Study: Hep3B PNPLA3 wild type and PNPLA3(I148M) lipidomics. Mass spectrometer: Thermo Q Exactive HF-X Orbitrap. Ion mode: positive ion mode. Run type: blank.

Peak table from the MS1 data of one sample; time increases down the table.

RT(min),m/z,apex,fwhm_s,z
13.85,204.1230,8.3e4,34,-
13.85,505.0437,7.6e4,10,-
13.87,586.4790,9.1e4,24,-
13.88,244.1543,1.5e5,90,-
13.88,208.1332,1.0e5,50,-
13.88,299.2580,9.4e4,49,-
13.88,287.1466,8.3e4,9,-
13.88,452.3581,8.1e4,20,-
13.88,246.1335,7.9e4,9,-
13.88,249.1545,7.7e4,18,-
13.90,1033.8875,1.4e5,6,-
13.90,258.1699,1.1e5,33,-
13.90,646.6327,9.6e4,23,-
13.90,727.4651,9.2e4,34,-
13.90,308.2792,7.9e4,24,-
13.90,371.2274,7.6e4,17,-
13.91,742.6879,1.4e5,8,-
13.91,498.3997,9.3e4,19,-
13.91,389.2508,8.8e4,6,-
13.93,1248.3580,1.7e5,4,1
13.93,214.4883,1.7e5,34,-
13.93,741.6866,1.5e5,9,-
13.93,719.6104,9.3e4,22,-
13.93,257.1732,8.7e4,22,-
13.93,602.4741,8.7e4,20,-
13.93,418.3311,8.3e4,22,-
13.93,477.4783,8.0e4,17,-
13.94,470.3503,1.2e5,52,-
13.94,609.3397,1.0e5,23,-
13.94,243.0192,8.8e4,8,-
13.94,623.5001,8.6e4,16,-
13.94,549.4810,8.5e4,10,-
13.94,224.1856,8.1e4,17,-
13.94,269.0744,7.7e4,8,-
13.94,432.2381,7.6e4,6,-
13.96,294.2425,1.0e5,13,-
13.96,785.7286,1.0e5,13,-
13.96,377.3257,7.7e4,5,-
13.97,230.1386,9.9e4,34,-
13.99,331.2084,1.4e5,59,-
13.99,630.5055,8.7e4,17,-
13.99,610.1837,8.3e4,17,-
13.99,774.6705,7.8e4,8,-
14.00,311.2943,8.8e4,20,-
14.02,535.5020,1.6e5,241,-
14.02,609.5930,8.9e4,13,-
14.03,303.3086,1.0e5,20,-
14.03,327.0781,8.1e4,16,-
14.03,447.3443,7.9e4,22,-
14.05,229.1046,9.0e4,23,-
14.05,591.5651,8.1e4,5,-
14.05,316.2481,7.9e4,6,-
14.05,542.4526,7.6e4,13,-
14.06,260.1533,9.1e4,6,-
14.06,283.2824,8.8e4,25,-
14.06,360.3232,8.6e4,14,-
14.08,800.6160,1.4e5,25,-
14.09,239.1639,1.1e5,67,-
14.09,448.3373,9.9e4,9,-
14.09,274.1646,8.0e4,5,-
14.11,444.1861,9.2e4,51,-
14.11,630.5057,7.6e4,11,-
14.12,991.9372,1.6e5,13,-
14.12,425.3657,9.9e4,16,-
14.12,280.0967,7.8e4,23,-
14.14,675.6229,1.0e5,13,-
14.14,358.2950,8.3e4,38,-
14.14,567.4921,7.8e4,14,-
14.14,386.3271,7.7e4,17,-
14.14,271.2267,7.6e4,11,-
14.15,682.5981,1.1e5,74,-
14.15,801.6195,1.0e5,16,-
14.15,288.2169,8.0e4,20,-
14.15,518.2595,7.8e4,8,-
14.17,223.1691,1.1e5,165,-
14.17,266.1385,9.1e4,23,-
14.17,218.1076,9.1e4,35,-
14.17,211.1692,7.9e4,33,-
14.18,313.2362,1.1e5,97,-
14.18,715.6579,1.1e5,13,-
14.18,225.1959,8.7e4,10,-
14.18,253.1796,8.5e4,12,-
14.18,695.6440,7.8e4,6,-
14.20,299.1100,1.1e5,88,-
14.20,992.9425,1.0e5,9,-
14.20,727.6421,9.9e4,63,-
14.20,740.7020,9.2e4,14,-
14.20,243.0192,8.4e4,14,-
14.21,674.5040,1.1e5,42,-
14.21,505.0441,8.9e4,5,-
14.21,430.3643,8.8e4,6,-
14.21,288.1805,8.4e4,14,-
14.21,727.4654,7.8e4,12,-
14.23,327.2513,1.1e5,53,-
14.23,325.2723,1.1e5,61,-
14.23,291.2720,9.8e4,4,-
14.23,558.4215,9.0e4,45,-
14.23,774.6708,8.0e4,13,-
14.24,572.4635,1.5e5,336,-
14.24,452.3581,1.0e5,17,-
